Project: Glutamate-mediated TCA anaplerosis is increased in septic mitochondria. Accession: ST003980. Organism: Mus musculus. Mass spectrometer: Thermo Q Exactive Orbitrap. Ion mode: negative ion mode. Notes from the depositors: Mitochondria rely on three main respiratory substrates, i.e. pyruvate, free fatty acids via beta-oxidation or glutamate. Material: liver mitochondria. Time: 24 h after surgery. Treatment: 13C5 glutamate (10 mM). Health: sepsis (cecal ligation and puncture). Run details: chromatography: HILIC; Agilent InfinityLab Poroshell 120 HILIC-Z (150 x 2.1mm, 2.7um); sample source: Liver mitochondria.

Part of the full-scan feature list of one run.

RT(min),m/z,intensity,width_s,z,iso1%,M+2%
30.31,291.201,4.7e5,8,1,15,-
30.31,341.128,3.5e5,6,-,-,-
30.31,407.266,3.5e5,6,1,31,-
30.31,281.107,3.5e5,6,-,-,-
30.31,399.324,3.3e5,19,-,-,-
30.32,643.290,1.1e6,5,1,38,9
30.32,421.228,1.0e6,5,1,20,-
30.32,701.292,9.9e5,5,1,37,-
30.32,485.280,8.9e5,5,1,26,-
30.33,251.149,3.8e6,6,1,6,-
30.34,526.461,3.5e5,19,-,-,-
30.35,271.229,1.2e6,6,1,17,-
30.36,413.376,2.3e6,6,1,25,3
30.36,520.270,1.3e6,6,1,28,7
30.36,257.213,4.6e5,11,-,-,-
30.36,384.222,4.3e5,5,1,19,-
30.36,457.377,3.5e5,6,1,24,-
30.36,397.356,3.4e5,6,1,23,-
30.36,433.333,3.0e5,5,-,-,-
30.36,315.255,2.8e5,9,-,-,-
30.36,246.151,2.7e5,6,-,-,-
30.36,569.233,2.2e5,5,1,37,-
30.36,359.256,2.1e5,6,-,-,-
30.37,269.213,4.4e6,6,1,17,-
30.37,338.271,4.3e5,8,1,22,-
30.37,152.996,3.0e5,7,-,-,-
30.38,529.307,4.5e5,4,1,27,-
30.38,428.351,2.7e5,10,1,29,-
30.39,326.188,4.8e6,10,-,-,-
30.39,590.251,5.2e5,5,1,38,-
30.39,566.252,4.6e5,5,1,28,-
30.39,476.280,2.5e5,5,-,-,-
30.39,325.175,2.2e5,9,-,-,-
30.39,282.253,3.8e6,3,-,-,-
30.39,425.308,2.8e5,16,-,-,-
30.39,312.219,2.7e5,6,-,-,-
30.40,430.366,6.2e5,9,1,24,-
30.40,370.345,5.4e5,10,1,31,-
30.40,425.376,3.5e5,8,-,-,-
30.41,496.414,2.8e5,6,1,30,-
30.43,589.277,4.3e5,5,1,26,-
30.44,337.185,6.5e5,21,-,-,-
30.44,429.335,3.0e5,6,1,32,-
30.44,395.260,2.7e5,5,-,-,-
30.45,281.174,6.9e5,5,1,20,-
30.45,637.277,2.5e5,6,-,-,-
30.46,362.256,2.7e6,6,1,17,-
30.46,473.397,4.8e5,18,1,32,-
30.46,338.211,2.3e5,6,-,-,-
30.47,497.296,5.4e5,6,1,35,-
30.47,391.273,4.0e5,7,1,26,-
30.48,325.173,5.5e5,8,-,-,-
30.50,165.041,1.6e6,6,-,-,-
30.50,325.175,1.2e6,7,-,-,-
30.50,213.187,6.9e5,10,1,19,-
30.50,589.390,4.7e5,5,1,27,-
30.50,371.293,4.1e5,6,-,-,-
30.50,205.155,3.3e5,8,-,-,-
30.50,562.372,2.3e5,5,-,-,-
30.50,205.166,2.3e5,3,-,-,-
30.51,149.010,6.7e5,6,-,-,-
30.51,321.221,4.3e5,5,1,24,-
30.51,265.182,2.9e5,7,-,-,-
30.52,407.188,1.1e6,6,1,23,-
30.52,346.251,9.1e5,6,1,19,-
30.52,455.423,5.7e5,16,1,29,-
30.52,183.012,4.2e5,7,-,-,-
30.53,297.244,2.2e6,9,1,18,-
30.53,386.238,6.7e5,5,1,24,-
30.53,584.491,3.8e5,10,-,-,-
30.53,408.223,2.6e5,5,-,-,-
30.53,81.298,2.1e5,7,-,-,-
30.54,281.240,1.1e6,14,1,19,-
30.54,203.129,4.0e5,14,-,-,-
30.54,323.200,3.6e5,14,-,-,-
30.54,481.332,3.2e5,25,-,-,-
30.54,433.333,2.7e5,6,-,-,-
30.54,457.377,2.3e5,6,-,-,-
30.54,464.333,2.1e5,33,-,-,-
30.55,434.238,7.6e5,4,1,22,-
30.55,657.460,4.1e5,7,1,39,-
30.55,449.353,3.2e5,5,-,-,-
30.55,409.345,2.7e5,10,-,-,-
30.55,495.274,2.5e5,5,-,-,-
30.56,885.545,9.3e5,95,-,-,-
30.56,338.271,4.2e5,7,-,-,-
30.56,410.238,2.7e5,6,-,-,-
30.56,629.423,2.2e5,10,-,-,-
30.57,413.376,3.6e6,6,1,24,3
30.57,271.229,2.1e6,6,1,16,-
30.57,397.356,3.7e5,6,-,-,-
30.57,284.260,2.8e5,4,-,-,-
30.57,478.403,2.7e5,6,-,-,-
30.57,514.380,2.7e5,6,-,-,-
30.57,389.293,2.2e5,6,-,-,-
30.58,538.424,3.8e5,6,1,27,-
30.58,541.399,2.3e5,6,-,-,-
30.59,353.175,2.1e6,6,1,16,8
30.59,645.305,4.0e5,4,1,38,-
30.59,695.631,2.8e5,7,1,52,-
30.60,281.242,1.6e6,17,1,20,-
30.60,281.257,1.5e6,10,1,20,-
30.60,453.288,2.9e5,5,-,-,-
30.61,367.245,3.1e5,27,-,-,-
30.62,237.187,1.1e6,6,1,18,-
30.62,886.549,4.6e5,98,1,44,-
30.62,335.258,2.5e5,19,-,-,-
30.62,317.226,3.0e5,10,1,35,34
30.62,99.926,2.7e5,120,-,-,-
30.63,563.506,4.1e6,10,1,44,10
30.63,115.921,1.5e6,163,-,-,-
30.63,284.224,1.3e6,8,1,21,-
30.63,566.480,7.8e5,6,1,43,-
30.63,627.540,6.9e5,15,-,-,-
30.63,70.314,4.5e5,14,-,-,-
30.63,95.952,4.5e5,104,-,-,-
30.63,100.934,3.6e5,142,-,-,-
30.63,685.563,3.0e5,16,-,-,-
30.64,344.245,1.9e6,6,1,25,-
30.64,585.487,1.3e6,12,1,36,-
30.64,445.256,6.0e5,19,1,22,-
30.64,443.387,3.0e5,7,1,38,-
30.65,613.524,2.0e6,17,1,42,10
30.65,349.237,2.8e5,17,-,-,-
30.65,366.227,2.2e5,18,-,-,-
30.66,272.224,1.4e6,5,1,15,-
30.66,570.285,4.9e5,6,1,46,-
30.66,478.295,4.6e5,82,-,-,-
30.66,747.517,3.9e5,99,-,-,-
30.66,354.227,2.2e5,5,-,-,-
30.67,319.229,1.0e6,9,1,24,-
30.67,429.335,3.2e5,6,-,-,-
30.67,168.176,3.1e5,5,-,-,-
30.67,112.972,2.8e5,174,-,-,-
30.67,1038.801,2.5e5,13,1,61,-
30.68,621.305,4.4e6,5,1,30,7
30.68,337.312,1.5e6,39,-,-,-
30.68,727.609,7.7e5,16,1,49,-
30.69,628.543,3.3e5,14,1,29,-
30.70,339.201,2.9e6,10,-,-,-
30.70,344.281,2.2e5,6,-,-,-
30.71,337.198,2.3e5,6,-,-,-
30.72,557.290,1.1e6,5,1,34,6
30.73,347.245,8.6e5,6,1,19,-
30.73,143.108,4.3e5,9,-,-,-
30.74,569.480,3.8e6,6,1,39,7
30.74,125.097,3.1e6,7,1,9,-
30.74,203.129,9.9e5,6,1,14,-
30.75,159.103,4.5e6,13,-,-,-
30.75,323.200,9.8e5,6,1,16,30
30.75,343.229,6.0e5,10,1,36,-
30.75,546.285,5.4e5,6,1,33,-
30.76,338.315,3.7e5,42,-,-,-
30.77,483.274,5.1e5,5,1,26,-
30.79,269.213,4.0e6,5,1,17,-
30.80,340.204,1.3e6,6,-,-,-
30.82,205.160,5.0e6,23,-,-,-
30.82,533.290,1.9e6,5,1,29,6
30.82,327.255,4.8e5,5,1,18,-
30.82,353.216,3.8e5,26,1,33,-
30.82,653.302,3.2e5,5,1,43,-
30.82,550.460,3.1e5,6,1,29,-
30.83,297.244,3.0e6,12,1,21,-
30.83,413.376,3.0e6,7,1,25,3
30.83,457.402,1.2e6,14,1,32,-
30.83,526.460,3.4e5,20,1,28,-
30.85,337.206,2.3e6,5,1,17,-
30.86,362.238,4.7e5,5,1,20,-
30.87,571.290,3.2e6,5,1,28,6
30.88,570.285,4.0e5,6,-,-,-
30.88,417.335,7.9e5,9,1,26,-
30.88,621.306,5.8e5,5,1,32,-
30.88,597.306,5.0e5,5,1,33,-
30.88,580.363,2.7e5,173,-,-,-
30.88,299.271,2.1e5,12,-,-,-
30.89,159.103,4.7e6,12,-,-,-
30.89,301.161,7.8e5,6,1,23,-
30.89,319.229,5.8e5,6,1,27,-
30.89,371.292,2.4e5,9,-,-,-
30.92,249.187,1.5e6,5,1,18,-
30.94,557.290,1.6e6,5,1,33,7
30.94,496.269,1.4e6,6,1,25,-
30.95,416.327,4.8e5,15,-,-,-
30.96,355.265,1.1e6,13,1,25,-
30.96,522.285,4.1e5,5,1,24,-
30.96,386.238,3.8e5,5,1,21,-
30.97,299.260,1.9e6,10,-,-,-
30.99,422.329,2.7e6,23,1,26,-
30.99,310.284,1.4e6,17,1,12,-
30.99,421.204,6.8e5,7,-,-,-
30.99,674.183,5.4e5,10,-,-,-
30.99,500.408,2.9e5,6,-,-,-
30.99,440.387,2.8e5,6,1,32,-
31.00,483.274,3.0e6,6,1,25,4
31.00,434.238,2.0e6,5,1,24,4
31.00,299.235,1.5e6,6,1,15,-
31.00,213.187,1.1e6,9,1,16,-
31.00,150.002,5.6e5,7,-,-,-
31.00,300.263,3.4e5,10,-,-,-
31.00,393.286,2.9e5,103,-,-,-
31.01,415.355,1.8e6,10,1,27,-
31.01,428.282,6.7e5,6,-,-,-
31.02,413.376,2.4e6,12,1,25,3
31.02,240.234,6.5e5,6,1,20,-
31.03,591.293,4.0e5,6,1,25,-
31.03,272.224,3.7e5,6,-,-,-
31.03,429.286,3.2e5,5,-,-,-
31.06,381.233,1.0e6,5,1,22,-
31.06,468.284,7.4e5,5,1,27,-
31.06,441.265,7.2e5,6,1,23,34
31.06,461.269,2.6e5,5,1,29,-
31.06,283.240,2.4e5,9,-,-,-
31.07,405.288,5.1e6,6,1,24,3
31.07,335.246,2.3e6,6,1,20,-
31.07,236.177,2.2e5,6,-,-,-
31.08,455.329,2.5e6,7,1,31,5
31.08,401.132,6.3e5,6,1,15,12
31.08,647.321,2.2e5,5,1,31,-
31.09,461.153,3.0e5,6,-,-,-
31.10,332.272,3.2e5,31,-,-,-
31.12,599.360,3.9e5,6,1,33,-
31.13,269.249,1.7e6,22,-,-,-
31.13,597.306,1.4e6,5,1,29,6
31.13,554.528,3.5e5,10,1,31,-
31.13,371.318,2.3e5,5,-,-,-
31.14,388.254,4.4e5,4,1,23,-
31.14,653.302,2.8e5,4,1,40,-
31.17,572.301,2.2e5,6,1,40,-
31.18,345.244,2.3e6,6,1,24,-
31.18,323.169,3.7e5,7,1,23,-
31.20,425.259,4.0e5,6,1,23,-
31.20,270.253,3.0e5,20,-,-,-
31.22,428.351,6.9e5,7,1,24,-
31.22,150.002,2.1e5,9,-,-,-
31.23,159.103,4.4e6,89,-,-,-
31.23,213.187,2.9e6,7,1,15,-
31.23,269.261,9.6e5,8,1,16,-
31.23,559.306,7.1e5,5,1,30,-
31.23,368.329,5.7e5,8,-,-,-
31.23,220.147,4.9e5,8,1,14,-
31.23,367.232,4.8e5,14,1,21,-
31.26,321.244,8.0e5,7,1,19,-
31.27,526.461,5.6e5,17,1,31,-
31.28,417.212,4.7e5,16,1,27,-
31.28,301.167,3.0e5,7,-,-,-
31.30,316.148,2.5e5,11,1,28,-
31.31,295.229,6.2e5,7,1,18,-
31.31,299.271,2.3e5,11,1,30,-
31.32,582.379,5.1e5,125,-,-,-
31.32,346.251,2.3e5,6,1,29,-
31.33,415.355,2.2e6,9,1,25,4
31.33,417.335,8.1e5,9,1,25,-
31.34,225.198,2.7e5,8,-,-,-
31.34,436.285,2.3e5,59,1,24,-
31.34,257.224,2.2e5,6,-,-,-
31.36,535.306,2.0e6,6,1,28,-
31.36,395.260,2.1e5,5,1,28,-
31.37,374.282,3.1e5,14,1,28,-
31.38,301.161,1.4e6,7,1,26,-
31.38,413.268,2.5e5,12,-,-,-
31.41,341.271,2.6e5,6,-,-,-
31.43,440.351,3.1e5,6,1,27,-
31.44,498.264,2.6e6,18,1,27,5
31.44,321.211,7.3e5,5,1,17,-
31.44,416.327,5.9e5,12,1,12,-
31.44,346.287,3.1e5,40,-,-,-
31.44,248.203,2.9e5,7,-,-,-
31.47,275.202,1.8e6,7,1,18,-
31.48,474.264,1.5e6,21,1,25,4
31.49,353.216,5.0e5,8,1,19,-
31.49,311.260,2.8e5,7,-,-,-
31.49,123.012,2.2e5,40,-,-,-
31.50,142.124,3.5e5,14,-,-,-
31.50,446.359,2.8e5,32,-,-,-
31.50,114.093,2.2e5,59,-,-,-
31.51,446.293,6.1e5,7,1,31,-
31.51,299.260,4.0e5,6,1,23,-
31.53,487.413,3.1e5,9,1,37,-
31.54,400.287,2.9e5,8,1,27,-
31.55,425.376,1.5e6,7,1,27,5
31.55,346.287,3.7e5,6,-,-,-
31.56,600.332,7.7e5,24,1,35,-
31.56,485.434,3.4e5,7,1,25,-
31.58,346.287,3.4e5,11,-,-,-
31.59,333.206,4.4e5,6,1,23,-
31.59,496.413,2.3e5,7,1,30,-
31.60,522.264,5.0e5,17,-,-,-
31.61,577.336,5.1e5,28,-,-,-
31.63,415.319,3.0e5,40,-,-,-
31.63,583.354,2.6e5,34,-,-,-
31.65,331.268,1.6e6,41,1,18,-
31.65,371.318,5.0e5,6,1,25,-
31.66,576.332,1.6e6,26,-,-,-
31.67,450.264,6.2e5,25,-,-,-
31.68,125.097,8.3e5,8,1,9,-
31.68,356.301,3.1e5,29,-,-,-
31.69,254.250,4.4e6,7,1,16,2
31.69,759.664,7.1e5,7,1,48,10
31.69,212.166,6.2e5,8,1,14,-
31.69,873.748,4.4e5,9,-,-,-
31.69,359.296,4.3e5,16,1,29,-
31.69,266.213,3.6e5,8,1,20,-
31.69,773.679,3.5e5,9,1,55,-
31.69,443.339,2.5e5,16,-,-,-
31.69,313.239,2.2e5,5,-,-,-
31.69,831.701,2.1e5,8,-,-,-
31.70,509.395,6.9e5,5,1,27,-
31.72,874.750,2.8e5,9,1,38,-
31.73,417.335,4.5e5,9,1,26,-
31.74,299.260,3.3e5,7,1,23,-
31.76,283.276,1.4e6,8,-,-,-
31.77,554.455,5.1e5,7,1,39,-
31.78,494.434,3.1e5,7,1,35,-
31.79,441.205,3.6e5,5,1,25,-
31.79,346.287,2.8e5,6,-,-,-
31.79,284.279,2.6e5,8,-,-,-
31.83,355.297,1.4e6,31,-,-,-
31.83,303.234,1.2e6,17,1,21,-
31.83,239.202,1.0e6,9,1,16,-
31.83,568.544,4.5e5,10,1,32,-
31.84,600.533,5.6e5,51,-,-,-
31.85,347.260,3.5e5,6,-,-,-
31.86,240.234,1.8e6,6,1,15,-
31.86,495.379,3.2e5,6,1,32,-
31.86,859.732,3.0e5,7,1,75,24
31.87,745.649,4.3e5,7,1,50,-
31.88,309.187,5.1e5,9,1,23,-
31.88,338.271,2.2e5,7,-,-,-
31.88,552.332,1.7e6,27,-,-,-
31.88,866.588,5.0e5,157,-,-,-
31.88,371.329,4.6e5,8,1,22,-
31.88,760.512,3.1e5,65,-,-,-
31.88,346.287,3.0e5,12,-,-,-
31.89,336.375,1.4e6,5,1,17,-
31.89,239.060,5.0e5,7,-,-,-
31.89,415.355,4.9e5,7,1,26,-
31.89,335.369,2.9e5,6,-,-,-
31.90,223.029,7.1e5,6,-,-,-
31.91,252.359,1.5e6,6,-,-,-
31.91,586.647,3.8e5,6,1,35,-
31.91,277.218,3.4e5,7,1,17,-
31.92,323.260,3.5e5,8,1,23,-
31.94,156.013,1.0e6,542,-,-,-
31.94,485.434,2.6e5,8,1,26,-
31.94,251.353,2.2e5,5,-,-,-
31.95,283.276,1.5e6,8,1,18,-
31.95,553.335,4.9e5,26,1,19,-
31.97,816.573,3.6e6,203,1,49,-
31.98,818.590,2.3e6,196,-,-,-
31.98,842.589,1.5e6,197,-,-,-
31.99,840.573,1.7e6,201,-,-,-
32.00,241.218,1.1e6,12,1,17,-
32.01,469.439,1.1e6,12,1,31,5
32.02,819.593,1.1e6,199,1,28,-
32.03,843.592,7.2e5,190,-,-,-
32.03,867.591,2.6e5,147,-,-,-
32.04,788.544,2.4e5,93,-,-,-
32.04,864.572,2.1e5,150,-,-,-
32.05,524.300,1.7e6,7,1,25,5
32.05,309.205,1.2e6,6,1,17,-
32.05,559.478,2.7e5,6,1,37,-
32.05,673.563,2.5e5,6,1,41,-
32.06,537.321,2.9e5,6,-,-,-
32.08,389.268,2.5e5,9,-,-,-
32.09,841.576,8.3e5,195,-,-,-
32.10,325.218,2.9e6,6,1,24,-
32.10,511.306,2.2e5,5,-,-,-
32.11,388.298,4.0e6,6,1,26,3
32.11,469.403,5.5e5,6,1,33,-
32.11,500.255,2.2e5,13,-,-,-
32.12,448.319,1.2e6,6,1,25,-
32.12,339.302,7.0e5,9,1,22,-
32.13,415.355,1.3e6,11,1,26,-
32.15,606.282,7.2e5,10,1,30,-
32.15,500.296,3.2e5,10,-,-,-
32.15,297.281,3.1e5,16,1,22,-
32.15,459.328,2.2e5,14,-,-,-
32.16,411.276,1.6e6,8,1,30,-
32.16,582.283,8.1e5,10,1,36,-
32.16,489.279,6.9e5,5,1,31,-
32.16,500.260,4.2e5,12,-,-,-
32.16,524.258,3.6e5,7,1,28,-
32.17,346.287,3.2e5,16,-,-,-
32.17,332.272,2.8e5,9,-,-,-
32.17,1049.553,2.8e5,10,-,-,-
32.18,500.299,4.3e5,9,-,-,-
32.18,435.276,3.4e5,5,-,-,-
32.18,383.221,3.0e5,5,1,23,-
32.19,277.218,2.6e6,2,-,-,-
32.19,528.476,3.3e5,12,1,39,-
32.19,1025.554,7.7e5,11,1,58,20
32.19,1001.555,7.1e5,11,1,56,-
32.19,558.283,2.2e5,12,1,34,-
32.21,977.556,3.7e5,13,-,-,-
32.22,277.208,2.2e5,7,-,-,-
32.23,457.402,1.2e6,7,1,32,-
32.23,355.297,1.2e6,13,1,25,-
32.24,524.259,3.4e5,21,-,-,-
32.24,844.547,3.0e5,7,1,61,-
32.25,303.234,1.3e6,28,1,23,-
